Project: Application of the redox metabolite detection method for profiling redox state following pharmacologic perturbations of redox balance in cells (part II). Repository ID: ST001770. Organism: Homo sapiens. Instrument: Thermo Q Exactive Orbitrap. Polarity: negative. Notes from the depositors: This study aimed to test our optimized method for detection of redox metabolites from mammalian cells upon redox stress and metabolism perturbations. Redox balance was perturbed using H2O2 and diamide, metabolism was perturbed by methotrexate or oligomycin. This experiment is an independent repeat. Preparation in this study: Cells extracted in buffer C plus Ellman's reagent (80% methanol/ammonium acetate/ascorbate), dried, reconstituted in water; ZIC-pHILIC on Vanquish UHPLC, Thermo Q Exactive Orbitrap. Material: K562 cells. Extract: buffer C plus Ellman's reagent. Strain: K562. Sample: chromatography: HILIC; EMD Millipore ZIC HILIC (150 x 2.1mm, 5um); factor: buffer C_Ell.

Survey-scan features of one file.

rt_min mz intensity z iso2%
19.73 516.682 1.2e5 - -
19.73 398.819 9.9e4 - -
19.73 162.954 8.8e4 - -
19.73 714.600 8.8e4 - -
19.73 232.905 8.0e4 - -
19.73 910.453 7.3e4 - -
19.73 220.147 7.1e4 - -
19.73 134.970 7.1e4 - -
19.73 616.641 6.8e4 - -
19.73 92.022 6.6e4 - -
19.73 440.771 6.2e4 - -
19.75 296.824 1.3e5 - -
19.75 256.870 7.3e4 - -
19.76 436.774 8.8e5 1 35
19.76 216.916 7.9e5 - -
19.76 612.645 3.9e5 1 68
19.76 298.862 3.8e5 - -
19.76 89.024 3.6e5 - -
19.76 115.077 3.3e5 - -
19.76 254.872 3.2e5 - -
19.76 240.858 3.1e5 - -
19.76 116.955 1.8e5 - -
19.76 378.770 1.5e5 - -
19.76 236.849 1.2e5 - -
19.76 750.560 1.2e5 - -
19.76 218.914 1.2e5 - -
19.76 752.557 1.0e5 - -
19.76 210.882 9.8e4 - -
19.76 434.736 9.6e4 - -
19.76 300.860 9.1e4 - -
19.76 928.424 8.5e4 - -
19.76 774.539 8.4e4 - -
19.76 674.646 8.3e4 - -
19.76 460.755 7.9e4 - -
19.76 141.974 7.2e4 - -
19.76 226.018 7.1e4 - -
19.76 478.727 6.9e4 - -
19.76 125.024 6.8e4 - -
19.76 852.515 6.8e4 - -
19.76 224.166 6.6e4 - -
19.76 872.498 6.5e4 - -
19.76 396.797 6.4e4 - -
19.76 359.804 6.3e4 - -
19.80 172.926 4.0e5 - -
19.80 117.963 2.8e5 - -
19.80 568.653 2.3e5 - -
19.80 118.964 2.2e5 - -
19.80 652.598 2.1e5 1 28
19.80 536.730 1.9e5 - -
19.80 116.956 1.9e5 - -
19.80 636.625 1.4e5 - -
19.80 788.515 1.1e5 - -
19.80 888.472 1.0e5 - -
19.80 772.541 1.0e5 - -
19.80 926.427 9.5e4 - -
19.80 890.469 9.3e4 - -
19.80 314.851 9.0e4 - -
19.84 161.953 1.8e5 - -
19.84 712.602 1.1e5 - -
19.84 254.863 9.9e4 - -
19.84 790.514 9.8e4 - -
19.84 310.838 6.9e4 - -
19.84 174.924 6.2e4 - -
19.87 97.984 7.1e4 - -
19.95 116.964 1.1e5 - -
19.95 874.495 6.5e4 - -
20.06 94.981 7.8e5 - -
20.06 154.062 6.7e4 - -
20.09 100.986 4.5e5 - -
20.09 221.155 9.6e4 - -
20.11 536.705 8.6e4 - -
20.13 480.738 1.6e5 1 -
20.13 618.653 9.0e4 - -
20.13 580.696 5.9e4 - -
20.13 236.125 5.8e4 - -
20.20 94.993 4.0e5 - -
20.20 342.826 2.7e5 - -
20.20 398.793 2.0e5 - -
20.20 344.824 6.0e4 - -
20.24 100.986 4.4e5 - -
20.24 120.972 1.8e5 - -
20.24 464.764 1.1e5 - -
20.26 520.731 6.1e4 - -
20.27 260.880 3.9e5 - -
20.29 448.790 7.1e4 - -
20.31 326.852 1.9e5 - -
20.31 382.819 1.5e5 - -
20.31 298.877 7.4e4 - -
20.31 262.878 5.8e4 - -
20.42 138.942 2.7e5 - -
20.49 90.971 2.2e5 - -
20.49 366.845 9.5e4 - -
20.53 121.030 3.4e5 - -
20.82 94.993 5.3e5 - -
